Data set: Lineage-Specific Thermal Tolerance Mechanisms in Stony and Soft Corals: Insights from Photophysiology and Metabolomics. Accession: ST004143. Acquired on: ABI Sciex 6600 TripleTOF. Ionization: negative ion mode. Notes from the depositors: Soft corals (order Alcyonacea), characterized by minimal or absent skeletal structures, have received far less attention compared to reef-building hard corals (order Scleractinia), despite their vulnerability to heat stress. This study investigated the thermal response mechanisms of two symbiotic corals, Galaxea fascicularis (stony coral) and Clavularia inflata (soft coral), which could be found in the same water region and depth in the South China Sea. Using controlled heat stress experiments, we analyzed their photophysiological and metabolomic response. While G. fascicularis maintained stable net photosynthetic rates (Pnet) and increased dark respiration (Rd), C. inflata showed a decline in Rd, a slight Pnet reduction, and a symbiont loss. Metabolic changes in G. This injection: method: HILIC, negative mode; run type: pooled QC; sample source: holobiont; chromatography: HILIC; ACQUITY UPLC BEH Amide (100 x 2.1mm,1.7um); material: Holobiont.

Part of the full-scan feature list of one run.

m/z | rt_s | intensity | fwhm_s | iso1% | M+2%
245.059 | 342 | 5.0e3 | 4 | - | -
152.036 | 342 | 3.4e3 | 10 | - | -
187.108 | 344 | 1.0e4 | 4 | 11 | -
130.051 | 344 | 4.1e3 | 7 | - | -
259.013 | 344 | 3.5e3 | 4 | - | -
360.152 | 344 | 2.7e3 | 4 | - | -
232.094 | 344 | 2.4e3 | 4 | - | -
157.062 | 345 | 2.2e4 | 4 | 6 | -
146.082 | 345 | 1.2e4 | 4 | 8 | -
184.109 | 345 | 9.6e3 | 6 | 10 | -
220.119 | 345 | 9.6e3 | 4 | 10 | -
157.097 | 345 | 5.1e3 | 6 | 9 | -
101.024 | 345 | 2.9e3 | 4 | - | -
222.098 | 345 | 2.8e3 | 4 | - | -
160.098 | 345 | 2.6e3 | 4 | - | -
186.088 | 346 | 9.4e3 | 4 | - | -
118.051 | 346 | 6.1e3 | 6 | - | -
195.050 | 346 | 5.6e3 | 13 | - | -
225.098 | 346 | 3.8e3 | 3 | - | -
168.077 | 346 | 2.2e3 | 4 | - | -
505.209 | 346 | 3.4e3 | 4 | - | -
428.286 | 346 | 3.1e3 | 4 | - | -
196.109 | 347 | 4.9e3 | 4 | 10 | -
221.060 | 347 | 3.0e3 | 4 | - | -
407.155 | 347 | 2.6e3 | 4 | - | -
94.980 | 347 | 2.3e3 | 58 | - | -
421.172 | 347 | 1.0e4 | 3 | 18 | -
365.135 | 347 | 3.6e3 | 8 | - | -
93.046 | 347 | 3.0e3 | 5 | - | -
407.158 | 347 | 3.0e3 | 4 | - | -
330.166 | 347 | 2.7e3 | 6 | - | -
137.035 | 347 | 2.7e3 | 5 | - | -
258.182 | 348 | 7.0e3 | 8 | - | -
218.030 | 348 | 5.6e3 | 2 | 19 | -
185.057 | 349 | 7.8e3 | 4 | - | -
149.072 | 349 | 7.7e3 | 4 | 7 | -
629.363 | 349 | 3.2e3 | 3 | - | -
114.056 | 349 | 3.0e3 | 4 | - | -
325.093 | 349 | 2.7e3 | 4 | - | -
157.123 | 349 | 2.2e3 | 24 | - | -
179.979 | 349 | 5.3e3 | 4 | - | -
225.088 | 349 | 4.7e3 | 3 | - | -
265.080 | 349 | 2.4e3 | 6 | - | -
399.052 | 350 | 4.5e3 | 4 | - | -
316.051 | 350 | 3.9e3 | 3 | - | -
355.007 | 350 | 2.2e3 | 3 | - | -
339.035 | 351 | 6.2e3 | 4 | - | -
158.045 | 351 | 1.6e4 | 6 | 6 | -
642.346 | 351 | 1.1e4 | 4 | 36 | -
602.353 | 351 | 2.6e3 | 3 | - | -
339.904 | 351 | 2.5e3 | 23 | - | -
641.397 | 351 | 2.5e3 | 3 | - | -
60.993 | 352 | 7.0e3 | 56 | - | -
404.104 | 352 | 1.2e4 | 3 | - | -
194.906 | 352 | 2.9e3 | 4 | - | -
277.086 | 352 | 2.2e3 | 4 | - | -
401.129 | 353 | 7.3e3 | 4 | 15 | -
264.925 | 353 | 2.5e3 | 3 | - | -
222.915 | 353 | 2.4e3 | 2 | - | -
180.028 | 353 | 2.3e3 | 4 | - | -
122.967 | 354 | 8.0e3 | 4 | - | -
423.111 | 354 | 5.6e3 | 3 | - | -
272.921 | 354 | 5.3e3 | 3 | - | -
240.964 | 354 | 4.4e3 | 4 | - | -
363.089 | 354 | 3.2e3 | 3 | - | -
166.957 | 354 | 3.1e3 | 3 | - | -
264.979 | 354 | 2.3e3 | 3 | - | -
310.935 | 354 | 3.3e4 | 4 | 5 | -
294.904 | 354 | 3.2e4 | 3 | - | -
228.932 | 354 | 3.0e4 | 4 | - | -
376.907 | 354 | 2.9e4 | 3 | - | -
400.868 | 354 | 2.6e4 | 3 | - | -
334.896 | 354 | 2.0e4 | 3 | - | -
416.899 | 354 | 1.9e4 | 3 | - | -
440.860 | 354 | 1.4e4 | 3 | - | -
612.797 | 354 | 1.3e4 | 3 | - | -
506.832 | 354 | 1.2e4 | 3 | - | -
824.727 | 354 | 8.7e3 | 3 | - | -
546.824 | 354 | 7.1e3 | 3 | - | -
840.757 | 354 | 4.9e3 | 3 | - | -
930.688 | 354 | 4.9e3 | 3 | - | -
436.926 | 354 | 4.6e3 | 3 | - | -
652.788 | 354 | 3.7e3 | 3 | - | -
322.965 | 354 | 3.4e3 | 4 | - | -
256.996 | 354 | 3.1e3 | 4 | - | -
280.958 | 354 | 3.0e3 | 3 | - | -
100.985 | 354 | 2.7e3 | 4 | - | -
241.018 | 354 | 2.7e3 | 3 | - | -
306.989 | 354 | 2.3e3 | 3 | - | -
162.960 | 354 | 2.3e3 | 3 | - | -
404.970 | 354 | 2.2e3 | 3 | - | -
518.927 | 354 | 2.2e3 | 3 | - | -
392.938 | 355 | 3.8e4 | 4 | 8 | -
458.909 | 355 | 2.9e4 | 3 | 11 | -
498.901 | 355 | 1.9e4 | 3 | - | -
482.870 | 355 | 1.8e4 | 3 | - | -
164.978 | 355 | 1.7e4 | 6 | - | -
588.835 | 355 | 1.2e4 | 3 | - | -
522.862 | 355 | 9.9e3 | 3 | - | -
628.829 | 355 | 6.9e3 | 3 | - | -
694.801 | 355 | 6.7e3 | 3 | - | -
882.767 | 355 | 6.4e3 | 3 | - | -
776.805 | 355 | 6.3e3 | 4 | - | -
718.764 | 355 | 6.2e3 | 3 | - | -
710.833 | 355 | 6.1e3 | 3 | - | -
338.999 | 355 | 4.0e3 | 5 | - | -
323.021 | 355 | 3.5e3 | 4 | - | -
988.734 | 355 | 3.4e3 | 2 | - | -
898.797 | 355 | 3.3e3 | 3 | - | -
176.983 | 355 | 3.1e3 | 4 | - | -
144.975 | 355 | 3.0e3 | 3 | - | -
444.962 | 355 | 2.9e3 | 3 | - | -
1012.694 | 355 | 2.7e3 | 2 | - | -
1070.734 | 355 | 2.5e3 | 3 | - | -
474.941 | 356 | 3.9e4 | 4 | 15 | -
540.913 | 356 | 3.8e4 | 4 | 10 | -
646.877 | 356 | 2.2e4 | 4 | 14 | -
580.905 | 356 | 2.0e4 | 4 | 49 | -
564.874 | 356 | 1.9e4 | 4 | - | -
686.870 | 356 | 1.3e4 | 4 | - | -
834.844 | 356 | 1.1e4 | 3 | - | -
752.841 | 356 | 1.1e4 | 3 | - | -
517.952 | 356 | 1.1e4 | 6 | - | -
604.865 | 356 | 9.7e3 | 4 | - | -
670.839 | 356 | 9.7e3 | 3 | - | -
299.005 | 356 | 8.4e3 | 10 | - | -
552.995 | 356 | 6.8e3 | 6 | - | -
940.808 | 356 | 5.3e3 | 3 | - | -
792.836 | 356 | 5.1e3 | 3 | - | -
405.023 | 356 | 4.8e3 | 4 | - | -
421.000 | 356 | 3.2e3 | 4 | - | -
1046.768 | 356 | 2.9e3 | 2 | - | -
526.967 | 356 | 2.6e3 | 4 | - | -
728.881 | 356 | 2.4e4 | 3 | - | -
662.908 | 356 | 2.2e4 | 4 | 66 | -
630.932 | 356 | 1.6e4 | 4 | - | -
247.984 | 356 | 1.4e4 | 12 | - | -
768.872 | 356 | 1.4e4 | 3 | - | -
283.028 | 356 | 1.3e4 | 13 | 21 | -
850.876 | 356 | 1.2e4 | 4 | 71 | -
916.848 | 356 | 1.1e4 | 3 | - | -
569.932 | 356 | 1.0e4 | 3 | - | -
716.901 | 356 | 7.5e3 | 4 | - | -
635.003 | 356 | 6.9e3 | 4 | - | -
470.996 | 356 | 5.9e3 | 4 | - | -
381.009 | 356 | 5.5e3 | 12 | - | -
589.932 | 356 | 5.1e3 | 4 | - | -
528.930 | 356 | 4.9e3 | 3 | - | -
536.947 | 356 | 4.8e3 | 4 | - | -
675.898 | 356 | 4.6e3 | 3 | - | -
874.839 | 356 | 4.3e3 | 3 | - | -
634.901 | 356 | 3.9e3 | 3 | - | -
495.951 | 356 | 2.6e3 | 3 | - | -
425.998 | 356 | 2.5e3 | 3 | - | -
892.888 | 357 | 3.2e4 | 5 | - | -
826.914 | 357 | 3.0e4 | 9 | - | -
744.911 | 357 | 3.0e4 | 5 | - | -
810.883 | 357 | 2.7e4 | 4 | - | -
745.919 | 357 | 2.5e4 | 6 | - | -
577.949 | 357 | 1.5e4 | 4 | - | -
610.936 | 357 | 1.4e4 | 4 | - | -
798.905 | 357 | 1.1e4 | 4 | - | -
998.853 | 357 | 1.1e4 | 4 | - | -
839.904 | 357 | 9.9e3 | 6 | 34 | -
765.916 | 357 | 9.7e3 | 6 | - | -
369.979 | 357 | 9.5e3 | 6 | 27 | -
933.884 | 357 | 9.1e3 | 6 | - | -
683.917 | 357 | 8.4e3 | 3 | - | -
900.907 | 357 | 8.4e3 | 4 | - | -
724.915 | 357 | 8.1e3 | 4 | - | -
717.002 | 357 | 6.9e3 | 9 | - | -
754.434 | 357 | 6.7e3 | 7 | - | -
757.899 | 357 | 6.7e3 | 3 | - | -
642.911 | 357 | 6.3e3 | 3 | - | -
787.420 | 357 | 5.6e3 | 8 | - | -
568.976 | 357 | 5.4e3 | 11 | - | -
1027.871 | 357 | 5.2e3 | 3 | - | -
245.997 | 357 | 4.5e3 | 11 | - | -
956.842 | 357 | 4.3e3 | 3 | - | -
597.970 | 357 | 3.8e3 | 4 | - | -
840.406 | 357 | 3.7e3 | 4 | 89 | -
260.090 | 357 | 3.2e3 | 3 | - | -
533.985 | 357 | 2.4e4 | 10 | 30 | -
618.949 | 357 | 2.2e4 | 9 | - | -
651.936 | 357 | 2.1e4 | 6 | - | -
712.935 | 357 | 1.9e4 | 7 | - | -
599.955 | 357 | 1.7e4 | 10 | 34 | -
671.931 | 357 | 1.4e4 | 6 | - | -
880.907 | 357 | 1.3e4 | 7 | 32 | -
1080.861 | 357 | 9.1e3 | 7 | - | -
524.967 | 357 | 7.1e3 | 8 | - | -
1023.910 | 357 | 5.9e3 | 3 | - | -
859.902 | 357 | 5.9e3 | 4 | - | -
200.054 | 357 | 3.8e3 | 8 | - | -
672.432 | 357 | 3.5e3 | 3 | - | -
590.001 | 357 | 3.4e3 | 4 | - | -
508.000 | 357 | 3.2e3 | 4 | - | -
869.926 | 358 | 2.4e4 | 7 | - | -
557.950 | 358 | 2.0e4 | 9 | - | -
734.442 | 358 | 1.5e4 | 8 | - | -
